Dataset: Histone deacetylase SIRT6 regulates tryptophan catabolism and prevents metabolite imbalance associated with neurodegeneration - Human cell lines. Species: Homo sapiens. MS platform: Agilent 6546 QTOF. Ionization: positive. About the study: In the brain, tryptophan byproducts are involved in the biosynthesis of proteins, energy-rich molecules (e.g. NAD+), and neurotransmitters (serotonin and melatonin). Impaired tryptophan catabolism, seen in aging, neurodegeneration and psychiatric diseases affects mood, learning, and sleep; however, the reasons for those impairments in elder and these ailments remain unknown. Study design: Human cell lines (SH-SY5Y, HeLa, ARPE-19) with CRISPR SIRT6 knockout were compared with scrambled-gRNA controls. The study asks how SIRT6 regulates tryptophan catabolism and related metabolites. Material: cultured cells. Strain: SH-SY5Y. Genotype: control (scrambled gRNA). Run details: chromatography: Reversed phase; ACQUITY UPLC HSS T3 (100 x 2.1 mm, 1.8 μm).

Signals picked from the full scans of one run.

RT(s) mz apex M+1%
1057 194.117 4.5e4 -
1057 931.734 4.2e4 63
1057 116.107 3.0e4 -
1057 905.718 2.9e4 57
1057 600.467 1.8e4 39
1057 957.749 1.8e4 74
1058 368.424 1.8e4 -
1058 196.154 1.6e4 -
1058 703.536 1.2e4 57
1060 272.258 4.1e4 -
1060 890.748 3.3e4 36
1060 294.240 2.3e4 -
1060 105.954 2.3e4 -
1060 828.473 1.9e4 -
1061 120.065 4.7e4 -
1061 766.535 1.3e4 -
1062 173.201 4.8e4 -
1062 807.498 4.1e4 60
1062 725.507 3.8e4 46
1062 804.474 2.9e4 47
1062 191.040 1.7e4 -
1062 780.476 1.5e4 -
1062 810.522 1.5e4 54
1062 880.501 1.4e4 -
1062 746.565 1.4e4 -
1063 829.482 1.0e5 51
1063 103.955 4.9e4 -
1063 806.491 4.6e4 -
1063 782.493 4.6e4 50
1063 834.521 3.9e4 51
1063 504.359 3.0e4 38
1063 718.536 2.3e4 51
1063 169.058 2.1e4 -
1063 862.554 2.0e4 50
1063 856.502 2.0e4 60
1063 855.496 1.9e4 -
1063 76.039 1.9e4 -
1063 374.036 1.5e4 -
1063 813.682 1.2e4 -
1065 148.060 9.6e4 7
1065 909.544 8.5e4 54
1065 760.510 4.4e4 42
1065 840.572 3.4e4 58
1065 803.466 3.3e4 -
1065 758.494 2.7e4 43
1065 547.471 2.7e4 42
1065 123.091 2.6e4 -
1065 352.054 2.4e4 -
1065 106.049 2.2e4 -
1065 762.523 2.1e4 -
1065 836.538 1.8e4 67
1065 859.528 1.8e4 66
1065 734.494 1.7e4 42
1065 184.994 1.6e4 -
1065 781.483 1.6e4 -
1065 744.551 1.4e4 48
1065 754.461 1.3e4 68
1065 521.455 1.3e4 -
1066 784.511 8.8e4 48
1066 330.072 7.1e4 14
1066 182.961 4.4e4 16
1066 130.050 2.9e4 -
1066 887.562 2.6e4 61
1066 732.479 2.4e4 50
1066 788.541 2.4e4 53
1066 689.557 2.2e4 54
1066 627.533 2.0e4 51
1066 222.954 1.8e4 -
1066 481.286 1.5e4 -
1066 835.664 1.3e4 59
1068 265.111 8.5e4 19
1068 100.112 5.5e4 -
1068 354.931 1.5e4 -
1070 158.165 4.9e4 -
1070 134.044 1.5e4 -
1071 211.946 4.0e4 -
1071 939.947 1.9e4 64
1071 472.244 1.6e4 62
1071 846.476 1.5e4 48
1071 863.419 1.3e4 63
1071 175.118 1.2e4 -
1072 176.952 6.9e4 -
1072 284.910 4.5e4 -
1072 423.742 3.5e4 52
1072 938.446 2.9e4 91
1072 938.960 2.7e4 -
1072 432.214 2.0e4 58
1072 424.741 2.0e4 38
1072 286.906 1.9e4 -
1072 178.949 1.7e4 -
1072 213.941 1.6e4 -
1072 420.719 1.3e4 53
1073 98.961 1.1e5 -
1073 174.956 1.0e5 -
1073 101.964 9.4e4 -
1073 332.915 8.3e4 15
1073 226.011 6.7e4 -
1073 74.032 6.6e4 -
1073 74.530 5.9e4 -
1073 126.960 5.8e4 -
